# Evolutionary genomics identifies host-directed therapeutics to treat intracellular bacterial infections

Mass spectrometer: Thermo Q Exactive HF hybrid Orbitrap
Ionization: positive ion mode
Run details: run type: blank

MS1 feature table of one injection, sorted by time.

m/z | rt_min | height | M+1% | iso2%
713.3602 | 5.23 | 8.5e4 | - | -
711.3452 | 5.23 | 8.3e4 | - | -
302.1407 | 5.23 | 7.8e4 | - | -
631.4972 | 5.24 | 3.8e5 | 39 | -
624.4182 | 5.24 | 1.8e5 | - | -
538.5562 | 5.24 | 1.7e5 | - | -
744.3317 | 5.24 | 1.4e5 | 37 | -
665.4443 | 5.24 | 1.2e5 | - | -
457.4363 | 5.24 | 1.1e5 | - | -
790.3744 | 5.24 | 8.6e4 | - | -
325.2015 | 5.24 | 8.6e4 | - | -
680.4804 | 5.25 | 1.2e5 | 70 | -
300.2017 | 5.25 | 9.2e4 | - | -
596.6089 | 5.25 | 5.8e5 | - | -
739.3767 | 5.25 | 3.5e5 | 33 | -
567.5574 | 5.25 | 3.3e5 | - | -
459.3541 | 5.25 | 3.2e5 | - | -
480.2807 | 5.25 | 3.1e5 | - | -
349.2052 | 5.25 | 3.0e5 | - | -
437.2578 | 5.25 | 2.1e5 | - | -
400.2970 | 5.25 | 2.1e5 | - | -
780.4025 | 5.25 | 1.5e5 | - | -
911.5696 | 5.26 | 4.2e5 | - | -
418.2801 | 5.26 | 3.5e5 | - | -
685.5507 | 5.26 | 3.4e5 | - | -
720.5538 | 5.26 | 2.0e5 | - | -
518.4936 | 5.26 | 1.9e5 | - | -
766.5381 | 5.28 | 4.6e5 | - | -
224.1759 | 5.28 | 3.8e5 | - | -
324.2019 | 5.28 | 3.1e5 | - | -
639.5750 | 5.29 | 4.2e5 | - | -
716.5574 | 5.30 | 5.8e5 | - | -
584.5242 | 5.30 | 5.2e5 | - | -
636.5576 | 5.30 | 4.3e5 | - | -
341.3053 | 5.30 | 3.1e5 | - | -
393.2311 | 5.31 | 4.7e5 | - | -
666.6010 | 5.31 | 3.8e5 | - | -
327.0081 | 5.31 | 2.7e5 | - | -
1181.3767 | 5.31 | 5.0e5 | 147 | -
1570.6830 | 5.31 | 4.6e5 | 178 | -
1140.4013 | 5.31 | 3.7e5 | - | -
349.2053 | 5.33 | 4.9e5 | - | -
459.3541 | 5.34 | 3.7e5 | - | -
236.1679 | 5.34 | 2.8e5 | - | -
518.4935 | 5.34 | 2.5e5 | - | -
567.5575 | 5.35 | 2.2e5 | - | -
658.5104 | 5.35 | 1.6e5 | - | -
549.4874 | 5.35 | 1.3e5 | - | -
746.3473 | 5.36 | 1.3e5 | - | -
586.4541 | 5.36 | 8.2e4 | - | -
555.5464 | 5.37 | 1.4e5 | 41 | -
476.4075 | 5.37 | 9.8e4 | - | -
772.5848 | 5.38 | 2.1e5 | - | -
531.4863 | 5.38 | 8.6e4 | - | -
513.4196 | 5.38 | 8.3e4 | - | -
454.4256 | 5.38 | 2.5e5 | 25 | -
471.4523 | 5.38 | 1.6e5 | 38 | -
717.5618 | 5.39 | 1.3e5 | - | -
690.5059 | 5.39 | 1.0e5 | 52 | -
499.4835 | 5.39 | 1.0e5 | 46 | -
436.3995 | 5.39 | 7.8e4 | - | -
512.4790 | 5.39 | 7.7e4 | - | -
541.5387 | 5.40 | 4.5e5 | 23 | -
621.5203 | 5.40 | 1.9e5 | 41 | -
591.5151 | 5.40 | 2.6e5 | - | -
676.6055 | 5.40 | 1.0e5 | - | -
731.4812 | 5.40 | 7.6e4 | - | -
620.5428 | 5.41 | 5.1e5 | 35 | 14
353.1571 | 5.41 | 3.9e5 | - | -
633.5378 | 5.41 | 3.5e5 | 58 | -
606.5276 | 5.41 | 1.4e5 | 32 | -
619.5221 | 5.41 | 1.0e5 | - | -
613.4407 | 5.42 | 4.9e5 | 33 | 10
596.4699 | 5.42 | 3.4e5 | - | -
739.3766 | 5.42 | 2.5e5 | 34 | -
396.4201 | 5.42 | 2.2e5 | 38 | -
768.5906 | 5.42 | 5.4e5 | 52 | 16
585.4495 | 5.42 | 2.3e5 | - | -
673.5447 | 5.42 | 1.8e5 | 47 | -
744.3321 | 5.42 | 1.7e5 | 37 | -
933.5445 | 5.42 | 1.3e5 | - | -
619.5468 | 5.42 | 1.3e5 | - | -
612.4443 | 5.42 | 1.1e5 | - | -
780.4040 | 5.42 | 9.4e4 | - | -
911.5637 | 5.43 | 2.3e5 | 51 | -
767.4078 | 5.43 | 2.1e5 | 39 | -
586.4362 | 5.43 | 2.0e5 | 39 | -
687.5591 | 5.43 | 1.6e5 | 50 | -
629.5506 | 5.43 | 1.3e5 | 41 | -
742.5741 | 5.44 | 1.1e5 | 44 | -
796.2636 | 5.45 | 1.8e5 | 33 | -
343.2624 | 5.45 | 8.6e4 | - | -
906.6074 | 5.45 | 3.2e5 | 52 | 16
808.4345 | 5.45 | 1.1e5 | - | -
840.5087 | 5.46 | 1.7e5 | - | -
781.6449 | 5.46 | 1.0e5 | 46 | -
794.6063 | 5.46 | 2.7e5 | 56 | -
571.5505 | 5.46 | 8.4e4 | - | -
755.5305 | 5.47 | 5.4e5 | 40 | 11
767.6289 | 5.47 | 9.3e4 | 68 | -
